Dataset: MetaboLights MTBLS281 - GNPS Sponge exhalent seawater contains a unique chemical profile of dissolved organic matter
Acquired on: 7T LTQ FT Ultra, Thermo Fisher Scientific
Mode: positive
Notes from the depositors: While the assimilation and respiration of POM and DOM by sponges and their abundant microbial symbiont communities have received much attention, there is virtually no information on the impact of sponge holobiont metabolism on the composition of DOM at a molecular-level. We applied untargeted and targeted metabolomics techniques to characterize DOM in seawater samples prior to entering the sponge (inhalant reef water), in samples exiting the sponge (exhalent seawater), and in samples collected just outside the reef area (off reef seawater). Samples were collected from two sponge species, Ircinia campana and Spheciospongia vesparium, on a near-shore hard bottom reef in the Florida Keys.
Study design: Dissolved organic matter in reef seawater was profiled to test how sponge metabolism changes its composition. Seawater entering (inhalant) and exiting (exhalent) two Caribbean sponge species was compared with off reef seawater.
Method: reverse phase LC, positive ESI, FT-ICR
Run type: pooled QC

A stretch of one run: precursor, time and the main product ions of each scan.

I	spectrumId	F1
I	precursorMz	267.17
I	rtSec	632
126.960 / 65.5%
152.083 / 1.9%
166.054 / 2.3%
168.061 / 2.3%
177.038 / 1.3%
182.029 / 1.6%
183.075 / 3.4%
184.068 / 1.9%
185.061 / 1.4%
189.066 / 1.4%
193.115 / 1.6%
194.079 / 1.3%
205.112 / 1.8%
206.069 / 2.9%
207.113 / 4.3%
210.057 / 1.9%
211.070 / 1.5%
221.039 / 20.0%
222.110 / 2.3%
223.094 / 6.2%
225.140 / 4.0%
226.166 / 1.1%
230.920 / 4.1%
234.994 / 2.2%
238.294 / 2.7%
239.047 / 3.1%
249.078 / 100.0%
250.042 / 4.7%
$$$$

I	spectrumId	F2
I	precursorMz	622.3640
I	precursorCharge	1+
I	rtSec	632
235.086 / 2.6%
265.250 / 1.5%
279.147 / 3.1%
323.126 / 2.5%
341.116 / 1.6%
366.909 / 4.0%
383.173 / 1.6%
423.471 / 2.0%
499.295 / 2.0%
503.081 / 1.5%
517.349 / 1.9%
542.666 / 1.6%
555.604 / 1.3%
559.320 / 1.4%
560.465 / 1.5%
561.285 / 3.9%
576.241 / 1.8%
578.228 / 6.1%
579.258 / 2.6%
586.268 / 9.6%
587.122 / 10.8%
590.333 / 1.7%
591.842 / 1.3%
600.460 / 2.9%
603.614 / 2.6%
604.200 / 38.4%
605.182 / 100.0%
613.134 / 3.1%
$$$$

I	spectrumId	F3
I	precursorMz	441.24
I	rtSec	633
160.935 / 2.7%
261.258 / 3.1%
314.118 / 7.9%
317.078 / 8.3%
318.118 / 4.6%
355.272 / 5.5%
363.104 / 3.4%
365.149 / 2.9%
369.195 / 3.2%
377.044 / 5.4%
379.186 / 10.7%
381.308 / 5.9%
382.334 / 3.2%
386.972 / 5.0%
395.093 / 12.7%
396.217 / 6.8%
397.219 / 12.1%
398.312 / 9.1%
399.350 / 3.7%
404.457 / 3.0%
405.127 / 9.5%
405.989 / 5.6%
409.112 / 5.0%
411.181 / 4.5%
422.232 / 24.8%
423.197 / 100.0%
424.228 / 22.2%
431.734 / 4.9%
$$$$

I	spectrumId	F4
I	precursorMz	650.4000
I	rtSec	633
279.056 / 5.0%
455.531 / 3.0%
506.134 / 3.5%
526.240 / 2.6%
534.257 / 3.1%
543.129 / 2.8%
561.300 / 3.5%
568.102 / 6.1%
570.258 / 5.6%
587.162 / 3.1%
588.315 / 6.5%
589.414 / 4.5%
590.308 / 4.2%
604.350 / 6.6%
605.180 / 15.6%
606.262 / 17.2%
607.126 / 6.6%
614.217 / 12.2%
614.730 / 6.6%
615.335 / 9.1%
618.229 / 2.7%
619.346 / 5.1%
632.121 / 100.0%
633.126 / 33.2%
634.427 / 2.7%
640.768 / 7.3%
641.318 / 2.7%
641.965 / 3.3%
$$$$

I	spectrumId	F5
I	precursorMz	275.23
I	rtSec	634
128.027 / 24.3%
147.045 / 2.2%
160.105 / 94.0%
161.176 / 1.8%
173.199 / 2.7%
175.084 / 2.2%
189.105 / 2.8%
191.101 / 4.5%
200.859 / 2.6%
202.117 / 2.6%
205.076 / 1.7%
213.191 / 2.3%
215.034 / 6.8%
217.087 / 2.8%
218.974 / 2.1%
229.072 / 8.6%
230.138 / 10.6%
231.115 / 10.3%
231.991 / 2.5%
233.178 / 5.7%
239.158 / 4.0%
243.121 / 3.3%
244.060 / 1.7%
245.147 / 2.2%
245.910 / 2.1%
247.148 / 10.3%
257.087 / 100.0%
258.128 / 26.0%
$$$$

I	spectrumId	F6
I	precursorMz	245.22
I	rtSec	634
128.128 / 6.1%
159.987 / 32.0%
185.162 / 1.1%
189.048 / 1.3%
199.017 / 1.8%
203.057 / 1.1%
217.063 / 2.5%
227.097 / 16.0%
228.162 / 100.0%
$$$$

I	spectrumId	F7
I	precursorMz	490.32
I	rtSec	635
221.119 / 3.7%
322.960 / 2.6%
344.158 / 3.4%
363.214 / 2.0%
380.332 / 2.2%
385.019 / 3.5%
410.133 / 4.9%
411.161 / 2.4%
426.290 / 2.2%
427.063 / 3.1%
428.081 / 5.5%
429.060 / 5.7%
430.232 / 4.1%
444.157 / 4.8%
445.242 / 4.9%
446.330 / 8.6%
447.383 / 6.9%
454.216 / 9.3%
455.050 / 11.8%
458.093 / 5.0%
459.225 / 3.6%
460.428 / 3.6%
463.140 / 3.4%
466.725 / 2.1%
471.532 / 7.1%
472.159 / 75.0%
473.177 / 100.0%
481.204 / 2.8%
$$$$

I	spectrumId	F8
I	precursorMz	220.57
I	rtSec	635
113.913 / 2.2%
116.021 / 3.0%
134.122 / 11.1%
136.979 / 3.4%
148.060 / 2.7%
149.028 / 3.0%
153.067 / 2.3%
160.002 / 37.9%
161.102 / 7.2%
162.119 / 2.0%
164.155 / 3.5%
165.070 / 2.0%
174.041 / 15.1%
175.020 / 14.8%
176.144 / 10.0%
176.982 / 11.4%
178.041 / 18.4%
179.110 / 9.1%
188.114 / 6.0%
190.200 / 7.6%
191.093 / 4.3%
192.162 / 18.3%
193.071 / 10.5%
202.035 / 100.0%
203.043 / 70.1%
204.170 / 7.6%
205.152 / 2.3%
206.183 / 3.7%
$$$$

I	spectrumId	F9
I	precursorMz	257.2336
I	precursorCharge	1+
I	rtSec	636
114.001 / 3.6%
114.968 / 4.6%
197.151 / 19.2%
198.149 / 13.2%
211.018 / 1.0%
213.112 / 1.1%
213.991 / 1.5%
215.217 / 4.8%
229.149 / 1.1%
239.076 / 7.3%
240.200 / 100.0%
$$$$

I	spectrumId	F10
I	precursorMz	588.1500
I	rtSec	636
384.268 / 1.4%
439.401 / 1.2%
458.394 / 1.7%
461.184 / 1.6%
463.025 / 1.2%
472.300 / 1.2%
489.244 / 1.2%
510.188 / 5.5%
511.921 / 1.2%
525.028 / 4.5%
526.229 / 2.9%
527.326 / 3.5%
528.071 / 100.0%
529.198 / 1.6%
534.487 / 2.1%
541.146 / 1.9%
543.219 / 4.5%
544.272 / 5.8%
545.193 / 2.1%
551.230 / 3.3%
552.112 / 3.3%
553.085 / 3.0%
556.322 / 3.4%
565.838 / 3.1%
569.345 / 23.4%
570.130 / 42.4%
571.144 / 10.6%
579.365 / 3.7%
$$$$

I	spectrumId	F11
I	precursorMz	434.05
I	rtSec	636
250.310 / 1.3%
288.150 / 8.2%
305.236 / 1.3%
317.129 / 2.3%
348.241 / 1.4%
351.132 / 1.4%
361.255 / 1.5%
369.106 / 1.5%
370.059 / 1.7%
370.755 / 1.4%
371.296 / 1.4%
372.265 / 2.9%
373.103 / 2.6%
374.056 / 2.1%
379.916 / 1.9%
387.088 / 3.8%
387.673 / 1.7%
388.185 / 4.6%
389.197 / 6.5%
390.185 / 10.1%
397.183 / 5.3%
398.207 / 11.0%
399.112 / 2.4%
402.010 / 1.4%
415.258 / 33.3%
416.031 / 100.0%
417.138 / 7.1%
424.283 / 3.6%
$$$$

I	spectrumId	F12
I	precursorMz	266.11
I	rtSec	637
138.066 / 2.0%
139.061 / 1.8%
175.036 / 1.4%
178.019 / 3.3%
180.096 / 3.0%
181.989 / 90.5%
191.905 / 3.2%
194.050 / 4.4%
202.111 / 1.6%
204.161 / 2.3%
205.175 / 2.1%
206.019 / 5.2%
208.003 / 1.8%
210.010 / 2.3%
220.164 / 10.9%
221.178 / 2.1%
222.153 / 3.1%
223.070 / 2.1%
224.035 / 3.3%
230.142 / 2.4%
231.042 / 9.7%
234.179 / 3.4%
236.065 / 1.6%
238.109 / 8.8%
243.056 / 1.6%
247.202 / 4.1%
248.039 / 100.0%
249.164 / 8.7%
$$$$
